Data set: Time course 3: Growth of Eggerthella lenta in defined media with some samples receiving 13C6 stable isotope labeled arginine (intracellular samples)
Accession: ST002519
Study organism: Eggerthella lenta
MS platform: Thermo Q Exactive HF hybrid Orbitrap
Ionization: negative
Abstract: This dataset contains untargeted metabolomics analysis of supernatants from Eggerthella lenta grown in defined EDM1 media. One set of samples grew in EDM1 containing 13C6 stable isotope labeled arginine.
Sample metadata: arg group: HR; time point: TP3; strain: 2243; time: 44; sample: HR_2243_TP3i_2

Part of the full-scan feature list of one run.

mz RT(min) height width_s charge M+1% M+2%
215.0745 1.44 1.6e4 17 - - -
163.0249 1.45 4.8e4 4 - - -
190.9755 1.45 3.7e4 12 - - -
221.9030 1.45 3.2e4 38 - - -
190.9386 1.45 2.4e4 9 - - -
172.0405 1.45 1.8e4 6 - - -
484.7907 1.45 1.8e4 31 - - -
143.0714 1.45 1.8e4 7 - - -
151.0401 1.45 1.8e4 10 - - -
193.9269 1.45 1.5e4 41 - - -
130.0592 1.45 1.5e4 23 - - -
152.9864 1.46 1.1e5 7 - - -
290.8541 1.46 3.4e4 25 - - -
102.9336 1.46 3.0e4 4 - - -
335.8914 1.46 2.7e4 16 - - -
146.9414 1.46 2.6e4 7 - - -
196.9220 1.46 2.4e4 13 - - -
125.8732 1.46 2.1e4 38 - - -
203.1039 1.46 2.0e4 13 - - -
138.9069 1.46 2.0e4 38 - - -
286.1850 1.46 2.0e4 9 - - -
347.8726 1.46 1.6e4 33 - - -
157.8718 1.46 1.6e4 10 - - -
318.0445 1.47 1.3e5 6 1 13 -
127.0402 1.47 6.2e4 4 - - -
190.8817 1.47 4.4e4 8 - - -
348.8596 1.47 4.2e4 49 - - -
165.0226 1.47 3.6e4 20 - - -
319.0285 1.47 3.6e4 7 - - -
192.9329 1.47 2.9e4 7 - - -
227.8947 1.47 2.6e4 37 - - -
156.0303 1.47 2.2e4 7 - - -
200.1294 1.48 1.0e5 3 - - -
91.0070 1.48 2.1e4 12 - - -
218.9738 1.48 2.0e4 5 - - -
157.0507 1.50 8.5e4 5 1 18 -
243.1241 1.50 2.1e4 6 - - -
118.9268 1.50 1.8e4 9 - - -
90.9997 1.50 1.6e4 9 - - -
267.0474 1.51 8.9e4 6 - - -
172.0253 1.51 4.7e4 6 - - -
240.0282 1.51 3.9e4 7 - - -
229.8744 1.51 3.7e4 36 - - -
204.0515 1.51 3.4e4 6 - - -
154.0147 1.51 3.1e4 7 - - -
351.8678 1.51 2.9e4 39 - - -
112.9820 1.51 2.8e4 4 - - -
250.0571 1.51 2.7e4 5 - - -
231.9942 1.51 2.3e4 13 - - -
112.0041 1.51 2.3e4 10 - - -
144.0303 1.51 2.3e4 7 - - -
124.0040 1.51 2.2e4 7 - - -
143.0351 1.51 1.7e4 15 - - -
218.0308 1.51 1.5e4 4 - - -
138.0561 1.52 1.8e5 4 1 9 -
129.0558 1.52 1.5e5 17 - - -
265.8512 1.52 7.4e4 38 - - -
182.0460 1.52 7.3e4 4 - - -
225.8975 1.52 6.8e4 39 - - -
215.8687 1.52 6.2e4 85 - - -
205.0355 1.52 5.5e4 7 - - -
267.8483 1.52 5.4e4 37 - - -
217.8657 1.52 4.8e4 33 - - -
221.8426 1.52 4.4e4 37 - - -
268.0313 1.52 3.7e4 7 - - -
98.9069 1.52 3.0e4 42 - - -
114.0197 1.52 2.1e4 16 - - -
136.0404 1.52 2.0e4 11 - - -
231.9183 1.52 2.0e4 10 - - -
212.0635 1.52 2.0e4 39 - - -
179.0351 1.52 1.8e4 6 - - -
174.9263 1.52 1.8e4 43 - - -
185.0822 1.53 2.8e4 7 - - -
231.8659 1.53 2.8e4 35 - - -
190.9384 1.53 2.3e4 7 - - -
326.8304 1.53 2.0e4 38 - - -
93.0346 1.53 1.5e4 8 - - -
137.0245 1.55 1.7e5 10 - - -
349.8676 1.55 1.0e5 40 - - -
216.9807 1.55 4.1e4 3 - - -
190.9184 1.55 2.3e4 32 - - -
143.0714 1.55 2.2e4 3 - - -
321.8724 1.55 2.2e4 27 - - -
108.9357 1.55 2.0e4 40 - - -
136.8632 1.56 1.7e5 39 - - -
180.8998 1.56 9.5e4 39 - - -
145.0871 1.56 7.0e4 6 - - -
126.8811 1.56 3.2e4 35 - - -
102.9336 1.56 3.0e4 13 - - -
148.9428 1.56 2.1e4 34 - - -
364.8741 1.56 2.0e4 40 - - -
143.9520 1.56 1.8e4 27 - - -
146.9453 1.56 1.7e4 7 - - -
92.9201 1.56 1.6e4 33 - - -
97.0660 1.57 1.6e5 4 - - -
101.0245 1.57 6.2e4 5 - - -
187.0250 1.57 4.6e4 5 - - -
128.8781 1.57 2.1e4 36 - - -
215.0018 1.57 1.8e4 6 - - -
82.9542 1.58 1.3e5 3 - - -
159.8869 1.59 5.4e4 55 - - -
61.9798 1.59 2.7e4 5 - - -
131.0714 1.61 1.9e5 3 - - -
332.0442 1.61 6.7e4 3 - - -
286.0386 1.61 4.3e4 3 - - -
161.8848 1.61 3.3e4 45 - - -
138.8602 1.61 3.0e4 23 - - -
249.1095 1.61 2.5e4 2 - - -
254.1012 1.61 2.0e4 3 - - -
334.0449 1.61 1.7e4 3 - - -
328.2320 1.62 3.5e4 5 - - -
190.9383 1.62 2.0e4 5 - - -
84.9513 1.63 2.1e5 6 - - -
167.9319 1.63 5.3e4 6 - - -
231.9980 1.63 2.9e4 8 - - -
183.0334 1.63 2.0e4 11 - - -
169.9289 1.63 1.9e4 5 - - -
115.0765 1.64 1.1e5 6 1 7 -
139.0071 1.64 4.9e4 10 - - -
202.9291 1.64 3.9e4 14 - - -
129.0194 1.65 1.6e5 5 - - -
65.0145 1.65 1.5e4 25 - - -
115.0037 1.67 1.3e5 2 - - -
85.0296 1.67 2.2e4 6 - - -
184.0617 1.68 9.3e4 4 - - -
229.1083 1.68 2.2e4 8 - - -
213.0229 1.68 2.0e4 8 - - -
181.0178 1.68 1.5e4 9 - - -
132.0748 1.69 1.9e5 10 - - -
115.0037 1.69 1.7e5 4 - - -
197.8900 1.69 1.5e5 37 - - -
199.8870 1.69 4.7e4 37 - - -
230.9964 1.69 3.7e4 8 - - -
71.0139 1.69 2.8e4 6 - - -
214.0812 1.69 1.7e4 20 - - -
198.1138 1.69 1.6e4 6 - - -
213.9942 1.69 1.5e4 11 - - -
197.0491 1.70 5.1e4 10 - - -
189.1135 1.70 4.0e4 5 - - -
172.8679 1.70 3.2e4 35 - - -
190.9384 1.70 2.1e4 15 - - -
190.8587 1.70 1.9e4 39 - - -
130.0510 1.71 1.1e5 12 - - -
264.9448 1.71 2.5e4 3 - - -
350.8683 1.71 2.0e4 20 - - -
212.1349 1.71 2.0e4 4 - - -
122.0329 1.71 1.9e4 10 - - -
101.9520 1.71 1.6e4 29 - - -
258.9914 1.71 1.5e4 3 - - -
141.8681 1.73 9.5e4 38 - - -
143.8652 1.73 6.1e4 37 - - -
307.8562 1.73 4.9e4 40 - - -
153.9001 1.73 4.7e4 35 - - -
186.9341 1.73 3.3e4 49 - - -
190.9403 1.73 2.0e4 7 - - -
214.9399 1.73 1.6e4 5 - - -
136.0994 1.74 1.8e4 26 - - -
277.8769 1.74 1.8e4 33 - - -
170.8710 1.75 5.1e4 36 - - -
190.9203 1.75 2.2e4 6 - - -
100.9462 1.75 2.1e4 39 - - -
91.0000 1.75 1.7e4 12 - - -
172.0981 1.76 2.0e5 4 - - -
93.0459 1.76 1.5e5 4 - - -
386.8416 1.76 6.6e4 39 - - -
339.8386 1.76 6.1e4 38 - - -
144.0455 1.76 5.7e4 9 - - -
340.8366 1.76 3.4e4 38 - - -
91.0065 1.76 3.4e4 9 - - -
124.9914 1.76 3.3e4 6 - - -
123.9020 1.76 2.9e4 38 - - -
89.0053 1.76 2.5e4 37 - - -
334.8639 1.76 2.5e4 35 - - -
376.8130 1.76 2.0e4 22 - - -
255.0910 1.76 1.9e4 12 - - -
187.8889 1.76 1.8e4 27 - - -
234.9342 1.76 1.7e4 4 - - -
271.9217 1.76 1.6e4 37 - - -
498.7848 1.76 1.5e4 20 - - -
180.1087 1.78 3.2e4 57 - - -
355.8502 1.78 2.3e4 41 - - -
185.0281 1.79 2.6e4 6 - - -
173.0820 1.80 1.1e5 4 - - -
103.0402 1.80 9.2e4 3 - - -
190.9752 1.80 3.3e4 15 - - -
112.9810 1.80 1.6e4 4 - - -
100.9337 1.81 2.0e5 3 - - -
164.0355 1.81 2.3e4 14 - - -
129.0106 1.82 2.0e4 4 - - -
258.1536 1.84 1.5e4 17 - - -
367.8584 1.85 1.7e4 29 - - -
146.9072 1.86 2.3e4 10 - - -
199.0072 1.87 8.2e4 12 - - -
285.9088 1.87 4.9e4 38 - - -
188.8878 1.87 1.9e4 12 - - -
162.8392 1.88 1.9e5 37 - - -
219.8456 1.88 5.9e4 38 - - -
118.0591 1.88 3.9e4 11 - - -
263.8897 1.88 2.7e4 23 - - -
264.9808 1.88 2.5e4 8 - - -
